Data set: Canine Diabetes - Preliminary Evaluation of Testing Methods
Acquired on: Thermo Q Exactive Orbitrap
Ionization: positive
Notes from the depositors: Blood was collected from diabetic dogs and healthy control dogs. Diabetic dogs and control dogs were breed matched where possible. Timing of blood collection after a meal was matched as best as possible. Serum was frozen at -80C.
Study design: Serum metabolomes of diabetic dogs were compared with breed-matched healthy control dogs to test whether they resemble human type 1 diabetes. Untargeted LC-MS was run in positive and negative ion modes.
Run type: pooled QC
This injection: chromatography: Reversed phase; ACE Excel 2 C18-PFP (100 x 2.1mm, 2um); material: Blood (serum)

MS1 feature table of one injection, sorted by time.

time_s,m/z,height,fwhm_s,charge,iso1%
623,317.149,2.6e5,2,1,22
624,89.507,1.1e6,2,-,-
624,90.507,5.1e5,4,-,-
624,82.022,5.5e5,7,-,-
624,322.179,5.1e5,2,1,28
624,102.006,2.7e5,4,-,-
625,102.061,3.0e5,6,-,-
625,257.226,3.7e5,2,1,18
625,90.507,4.6e5,1,-,-
626,153.127,9.5e5,2,1,11
626,148.562,5.0e5,2,-,-
626,296.116,4.7e5,3,1,13
626,135.117,4.2e5,2,1,13
626,256.629,3.6e5,1,2,27
626,361.221,3.0e5,2,1,20
626,173.117,2.7e5,2,-,-
626,140.068,1.8e6,7,1,6
626,236.116,7.1e5,1,2,24
626,337.142,4.3e5,2,1,16
626,181.122,3.4e5,3,1,14
626,471.226,3.4e5,1,1,26
626,312.088,3.2e5,2,1,21
626,171.138,3.1e5,3,1,13
626,383.203,2.8e5,1,1,22
626,157.567,2.4e5,2,-,-
627,161.086,3.3e5,3,2,23
627,250.143,2.9e5,2,-,-
627,89.507,1.0e6,2,-,-
627,466.315,9.2e5,2,1,30
627,273.148,4.5e5,2,2,37
628,427.266,1.5e6,3,1,22
628,405.283,6.1e5,2,1,25
628,274.201,4.1e5,2,1,15
628,211.132,1.5e6,2,1,15
628,246.169,9.8e5,2,1,7
628,195.588,4.0e5,2,2,24
628,242.632,3.8e5,2,2,26
628,289.163,2.9e5,2,1,14
629,175.075,1.9e6,2,2,18
629,89.507,1.1e6,5,-,-
629,263.125,6.8e5,4,1,15
629,90.507,5.1e5,6,-,-
630,155.106,9.4e5,3,1,11
630,167.575,5.2e5,2,2,15
630,147.062,3.1e5,2,-,-
630,102.007,3.0e5,6,-,-
630,185.153,2.5e5,2,-,-
630,82.537,2.9e5,20,-,-
631,237.101,1.7e6,2,1,16
631,259.083,9.9e5,2,1,17
631,223.132,3.0e5,3,1,15
631,241.143,9.7e5,4,1,13
631,191.106,3.4e5,2,1,14
632,255.158,2.9e5,4,-,-
632,102.061,2.7e5,5,-,-
632,90.507,5.3e5,1,-,-
632,295.151,3.0e5,3,1,19
633,226.179,1.4e6,2,1,14
633,266.172,1.1e6,2,1,14
633,70.012,5.9e5,5,-,-
633,182.599,3.6e5,2,-,-
633,130.065,5.5e5,2,-,-
633,82.022,5.3e5,9,-,-
634,310.200,4.4e5,3,1,18
634,70.012,5.6e5,1,-,-
635,226.143,2.9e5,2,1,13
635,90.507,5.2e5,4,-,-
636,427.265,1.9e6,2,1,22
636,70.012,5.6e5,2,-,-
636,387.273,4.0e5,2,1,24
636,405.283,3.6e5,2,1,22
636,89.507,9.7e5,3,-,-
636,242.632,3.8e5,2,2,27
636,102.006,3.0e5,5,-,-
636,273.169,8.6e5,2,1,18
636,243.158,7.1e5,2,1,14
636,295.151,3.3e5,2,1,17
636,197.088,2.7e5,2,2,18
636,265.140,4.2e5,2,1,14
636,323.145,2.7e5,5,1,18
636,225.148,2.6e5,2,-,-
637,70.012,5.8e5,7,-,-
637,227.163,1.1e6,2,1,15
637,89.507,8.8e5,1,-,-
637,302.232,5.3e5,2,1,19
637,102.060,2.6e5,6,-,-
637,185.117,1.6e6,2,1,12
637,157.122,3.1e5,4,-,-
638,182.580,7.3e5,2,2,19
638,171.101,4.2e5,3,1,11
638,125.096,4.0e5,2,-,-
638,282.100,2.8e5,2,-,-
638,153.091,2.5e5,3,-,-
638,91.504,2.4e5,2,-,-
638,450.320,4.4e5,2,1,29
638,432.310,3.9e5,2,1,29
639,151.075,2.8e5,3,-,-
639,361.184,7.2e5,2,1,18
639,378.211,3.9e5,2,1,22
640,220.583,3.7e5,2,2,21
640,383.166,3.1e5,2,1,19
640,215.127,2.7e5,3,1,13
640,91.504,2.4e5,1,-,-
640,90.507,5.9e5,4,-,-
640,82.022,5.5e5,4,-,-
640,199.180,2.6e5,2,1,15
641,237.086,1.3e6,2,1,12
641,256.107,6.4e5,2,1,16
641,91.504,2.4e5,1,-,-
642,387.200,4.4e5,2,1,27
642,90.507,5.3e5,2,-,-
642,210.185,3.9e5,2,1,14
643,113.035,3.4e5,5,-,-
643,214.179,2.7e5,12,-,-
643,319.148,5.6e5,2,1,14
643,129.054,4.4e5,1,-,-
643,84.057,2.9e5,3,-,-
643,185.070,2.6e5,3,-,-
643,125.096,1.5e6,2,1,8
643,169.594,7.6e5,3,2,28
643,113.060,6.5e5,2,-,-
643,359.137,4.7e5,3,1,18
643,143.106,4.3e5,2,-,-
643,125.060,3.9e5,2,-,-
643,139.075,3.5e5,2,-,-
643,206.082,2.9e5,3,2,36
643,123.080,2.6e5,3,-,-
643,99.044,2.5e5,2,-,-
644,587.309,1.9e6,2,1,31
644,593.326,1.3e6,2,1,29
644,320.242,8.3e5,3,1,20
644,370.130,5.1e5,3,1,22
644,313.141,4.9e5,2,1,16
644,296.154,2.8e5,1,-,-
644,558.420,2.7e5,4,-,-
644,111.541,1.1e6,4,-,-
644,354.158,7.9e5,3,-,-
644,378.211,6.6e5,2,1,20
644,239.163,6.3e5,2,1,18
644,185.569,5.0e5,3,2,26
644,200.092,4.7e5,3,2,24
644,273.169,4.1e5,2,1,9
644,153.091,4.0e5,2,-,-
644,306.226,2.8e5,3,-,-
644,229.143,7.0e5,2,1,12
644,383.166,5.6e5,2,1,18
644,218.153,3.9e5,3,1,24
644,190.107,3.5e5,3,-,-
644,218.609,3.0e5,3,-,-
644,361.184,1.3e6,2,1,19
644,201.148,3.0e5,2,-,-
645,220.583,4.0e5,2,2,17
645,82.022,3.9e5,2,-,-
645,89.507,8.1e5,2,-,-
645,74.060,4.6e5,137,-,-
645,102.008,2.6e5,2,-,-
645,90.507,5.5e5,2,-,-
645,129.091,3.5e5,3,-,-
645,224.127,2.7e5,2,-,-
646,102.060,2.8e5,10,1,15
646,211.096,1.0e6,2,1,12
646,89.507,1.0e6,3,-,-
647,82.022,5.2e5,3,-,-
648,90.507,6.8e5,5,-,-
649,213.148,3.9e5,3,1,14
649,297.166,1.0e6,2,1,15
649,198.096,9.7e5,2,2,20
649,177.583,3.6e5,2,2,23
649,91.504,2.8e5,5,-,-
649,70.012,5.9e5,11,-,-
650,309.166,2.5e5,3,1,17
651,246.242,1.5e6,2,1,15
651,201.148,2.9e5,2,1,14
651,220.583,1.0e6,2,2,19
651,89.507,9.0e5,3,-,-
652,229.143,1.5e6,3,1,13
652,173.080,4.2e5,2,1,9
652,361.184,1.5e6,2,1,20
652,378.211,1.1e6,2,1,18
652,383.167,8.4e5,2,1,17
652,140.068,1.6e6,19,-,-
652,187.126,5.0e5,2,1,10
652,317.149,3.1e5,2,1,19
653,215.578,4.0e5,2,2,17
653,257.174,2.0e6,2,1,17
653,158.081,2.0e6,2,1,8
653,135.560,2.0e6,2,-,-
653,169.062,1.9e6,2,2,14
653,297.166,1.7e6,2,1,15
653,275.184,1.1e6,2,1,16
653,112.075,7.1e5,2,1,9
653,198.096,6.5e5,2,2,23
653,148.549,6.0e5,2,-,-
653,275.125,5.1e5,2,1,10
653,86.096,4.8e5,2,-,-
653,253.143,4.6e5,2,1,14
653,147.569,4.5e5,2,-,-
653,91.504,3.3e5,4,-,-
653,127.056,2.7e5,2,-,-
653,296.091,2.6e5,2,-,-
653,199.107,5.9e5,2,1,9
653,352.153,2.6e5,2,1,23
653,467.094,2.8e5,2,1,24
654,89.507,9.5e5,2,-,-
655,241.143,3.3e5,3,-,-
655,261.109,3.3e5,3,1,19
656,90.507,7.3e5,5,-,-
656,314.231,4.6e5,2,1,22
657,205.614,8.4e5,2,2,23
657,512.334,6.6e5,2,1,27
657,295.226,1.9e6,2,1,18
657,226.127,1.8e6,2,2,23
657,353.229,1.3e6,2,1,20
657,313.236,6.5e5,2,-,-
657,348.273,2.5e5,2,1,18
658,89.507,8.8e5,1,-,-
658,91.504,3.2e5,7,-,-
658,102.007,2.8e5,4,-,-
659,90.507,7.9e5,4,-,-
659,89.507,9.5e5,3,-,-
659,82.022,5.3e5,12,-,-
659,231.158,7.4e5,2,1,15
659,176.083,5.5e5,2,2,17
659,213.148,4.8e5,2,1,16
660,375.200,1.1e6,2,1,20
660,392.227,6.1e5,2,1,23
660,227.590,4.8e5,2,2,27
660,207.077,2.5e5,2,2,20
660,397.182,3.9e5,2,1,22
661,70.012,5.5e5,8,-,-
661,181.057,1.4e6,2,2,17
661,241.106,1.4e6,2,1,14
661,201.570,1.1e6,2,2,22
661,181.085,7.8e5,2,1,9
661,367.135,3.9e5,2,1,14
661,90.507,8.0e5,1,-,-
661,91.504,3.3e5,1,-,-
661,448.305,5.1e5,2,1,28
661,82.537,2.7e5,56,-,-
662,82.022,4.7e5,3,-,-
662,261.109,6.5e5,3,1,15
663,151.075,4.0e5,2,1,6
663,193.075,2.6e5,2,2,18
663,89.507,1.0e6,3,-,-
663,163.039,3.2e5,2,-,-
664,222.119,2.9e5,4,-,-
664,353.229,2.0e6,2,1,19
664,313.236,9.4e5,2,-,-
664,205.614,8.9e5,2,2,23
664,295.226,6.1e5,2,1,21
664,348.273,4.4e5,2,1,25
664,226.127,1.4e6,2,2,28
664,192.138,7.4e5,3,1,13
664,327.140,3.5e5,3,-,-
665,427.266,2.1e6,3,1,26
665,265.141,1.4e6,3,1,13
665,225.148,8.7e5,2,1,15
665,405.283,6.6e5,4,-,-
665,182.083,6.0e5,2,2,21
665,82.022,4.8e5,1,-,-
665,91.504,3.4e5,4,-,-
665,260.185,3.2e5,2,1,19
665,185.153,4.4e5,2,1,10
665,195.174,3.1e5,2,1,18
665,392.227,8.5e5,3,1,21
665,397.182,5.4e5,4,1,20
665,187.096,3.1e5,3,-,-
665,199.169,2.9e5,3,-,-
666,229.143,9.1e5,3,1,12
666,227.590,7.9e5,4,2,25
666,89.008,2.5e5,3,-,-
666,314.231,1.6e6,2,1,20
667,70.012,5.8e5,5,-,-
667,109.042,2.5e5,41,-,-
667,267.158,6.3e5,2,1,18
667,289.140,3.1e5,2,1,18
668,157.122,1.9e6,3,1,11
668,139.111,8.3e5,3,1,10
668,82.022,5.0e5,3,-,-
668,89.507,1.1e6,4,-,-
668,159.578,3.0e5,2,2,17
668,375.200,1.3e6,4,1,21
668,90.507,9.2e5,8,-,-
668,91.504,3.5e5,4,-,-
668,255.158,3.4e5,4,1,18
668,82.022,5.4e5,3,-,-
669,253.081,1.1e6,2,1,13
669,209.091,4.2e5,2,1,15
669,70.012,5.5e5,4,-,-
669,181.040,4.1e5,2,2,25
669,89.008,2.5e5,3,-,-
670,277.140,2.5e5,4,1,15
671,196.096,6.4e5,2,1,11
671,134.044,6.7e5,2,1,5
671,89.507,1.1e6,3,-,-
671,82.022,5.4e5,3,-,-
673,89.507,1.1e6,1,-,-
673,289.164,3.7e5,2,1,16
673,89.008,2.7e5,2,-,-
673,129.091,3.1e5,4,-,-
673,123.049,1.4e6,117,-,-
673,90.507,1.1e6,4,-,-
674,82.022,4.8e5,3,-,-
674,184.590,3.6e5,2,2,20
674,311.182,9.3e5,2,1,16
675,271.190,1.0e6,2,1,13
675,205.104,7.3e5,2,2,24
675,217.143,3.5e5,2,1,14
675,70.012,5.8e5,8,-,-
676,317.195,2.9e5,2,1,20
676,215.164,4.7e5,3,1,12
676,255.158,9.7e5,2,1,16
676,188.083,2.6e5,2,-,-
676,277.140,4.4e5,2,1,18
676,237.148,4.2e5,3,1,19
676,272.184,2.8e5,2,1,16
677,89.507,1.0e6,2,-,-
677,82.022,4.9e5,3,-,-
677,89.507,1.0e6,2,-,-
678,397.182,2.7e5,2,1,23
678,375.200,8.5e5,2,1,17
678,227.590,4.5e5,2,2,21
678,392.227,4.4e5,2,-,-
678,257.174,3.7e5,2,1,15
678,89.008,2.6e5,3,-,-
678,134.044,5.8e5,2,-,-
678,273.253,2.8e5,13,1,20
678,311.145,1.1e6,2,1,16
678,306.190,9.5e5,2,1,15
678,229.143,8.8e5,2,1,10
678,432.310,7.7e5,2,1,30
678,450.320,7.3e5,2,1,29
678,101.060,6.7e5,2,-,-
678,265.150,5.1e5,2,2,34
678,268.187,4.8e5,14,-,-
678,414.299,3.4e5,2,1,29
678,184.572,3.2e5,2,2,20
678,102.006,2.9e5,8,-,-
679,251.180,1.2e6,14,-,-
679,205.085,3.3e5,2,2,21
679,70.012,5.5e5,3,-,-
679,91.504,4.4e5,11,-,-
679,158.154,1.4e6,2,1,11
680,314.231,7.0e5,2,1,22
680,198.148,2.8e5,2,1,15
680,180.138,3.2e5,2,1,11
680,90.507,1.2e6,7,-,-
680,89.507,1.0e6,2,-,-
680,443.263,9.1e5,2,1,31
680,461.273,6.8e5,2,1,34
680,483.255,2.6e5,2,1,25
680,174.601,4.6e5,12,-,-
680,91.504,4.5e5,1,-,-
680,89.008,2.6e5,1,-,-
681,271.189,3.7e5,2,1,12
682,82.022,4.8e5,4,-,-
682,225.195,4.7e5,2,1,16
683,89.507,1.0e6,3,-,-
683,70.012,5.2e5,3,-,-
683,91.504,4.7e5,5,-,-
683,214.085,3.7e5,2,-,-
683,389.216,1.5e6,3,1,22
683,406.242,8.8e5,3,1,25
683,331.247,2.5e5,3,1,21
683,90.507,1.2e6,4,-,-
683,371.205,3.0e5,3,1,19
684,234.598,8.3e5,2,2,23
684,229.143,6.5e5,2,-,-
684,82.022,4.4e5,5,-,-
684,201.112,3.8e5,2,1,10
684,271.190,3.1e5,2,1,16
685,411.198,7.1e5,3,1,26
685,351.177,6.0e5,2,1,18
685,346.221,5.1e5,2,1,17
685,329.195,2.7e5,2,1,19
685,376.201,2.6e5,3,1,27
685,151.035,2.7e5,8,-,-
685,151.533,4.9e5,2,2,19
685,144.048,3.2e5,2,-,-
685,149.023,2.7e5,2,-,-
685,345.111,2.4e5,2,1,23
685,143.547,2.0e6,2,-,-
685,229.049,1.1e6,2,2,24
685,154.033,1.0e6,2,2,11
685,173.046,7.0e5,2,2,17
685,207.054,4.9e5,2,2,26
685,257.080,4.6e5,2,2,22
685,310.101,4.2e5,2,1,19
685,103.054,4.0e5,2,-,-
685,145.530,3.6e5,3,-,-
685,193.573,3.5e5,2,2,22
685,330.075,3.4e5,2,-,-
685,386.138,3.1e5,2,1,29
685,575.233,3.0e5,1,1,39
685,569.216,2.8e5,2,1,34
685,152.552,2.8e5,2,2,20
685,167.537,2.7e5,3,-,-
685,190.085,2.6e5,2,-,-
685,289.049,2.6e5,2,-,-
686,164.060,1.3e6,2,2,19
